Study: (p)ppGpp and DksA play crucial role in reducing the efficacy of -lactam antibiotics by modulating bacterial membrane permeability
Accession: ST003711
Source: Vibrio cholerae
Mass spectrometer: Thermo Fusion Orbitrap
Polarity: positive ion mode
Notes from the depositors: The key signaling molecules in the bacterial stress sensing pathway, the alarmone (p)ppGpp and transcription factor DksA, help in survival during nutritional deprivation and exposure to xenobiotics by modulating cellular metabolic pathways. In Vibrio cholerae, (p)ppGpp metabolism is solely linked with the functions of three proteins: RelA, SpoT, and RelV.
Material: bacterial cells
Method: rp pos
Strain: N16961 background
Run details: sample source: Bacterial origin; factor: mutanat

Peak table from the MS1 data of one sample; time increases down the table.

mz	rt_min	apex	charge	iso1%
128.071	7.61	7.8e3	-	-
193.084	7.64	1.5e4	-	-
205.086	7.64	1.1e4	-	-
342.239	7.64	8.6e3	-	-
250.903	7.64	8.5e3	-	-
158.013	7.64	4.5e3	-	-
150.016	7.64	4.5e3	-	-
163.112	7.64	4.1e3	-	-
165.139	7.64	3.4e3	-	-
153.091	7.66	1.9e4	-	-
333.300	7.66	1.3e4	-	-
129.054	7.66	5.6e3	-	-
181.086	7.66	5.3e3	-	-
146.081	7.66	5.2e3	-	-
253.253	7.66	5.2e3	-	-
289.237	7.66	5.1e3	-	-
313.274	7.69	6.9e3	-	-
311.256	7.69	5.5e3	-	-
229.143	7.69	4.2e3	-	-
112.120	7.72	8.5e3	-	-
199.097	7.72	4.2e3	-	-
135.023	7.72	3.9e3	-	-
102.009	7.72	3.9e3	-	-
521.136	7.72	3.0e3	-	-
203.128	7.75	1.2e4	-	-
479.143	7.75	9.7e3	-	-
175.097	7.75	8.6e3	-	-
250.201	7.75	6.2e3	-	-
95.061	7.75	5.7e3	-	-
255.196	7.75	5.4e3	-	-
520.139	7.75	5.0e3	-	-
103.006	7.75	4.8e3	-	-
320.288	7.75	3.9e3	-	-
183.063	7.78	2.8e4	-	-
148.976	7.78	1.7e4	-	-
167.107	7.78	1.4e4	-	-
171.101	7.78	9.3e3	-	-
179.068	7.78	4.7e3	-	-
161.096	7.78	4.2e3	-	-
163.148	7.78	3.9e3	-	-
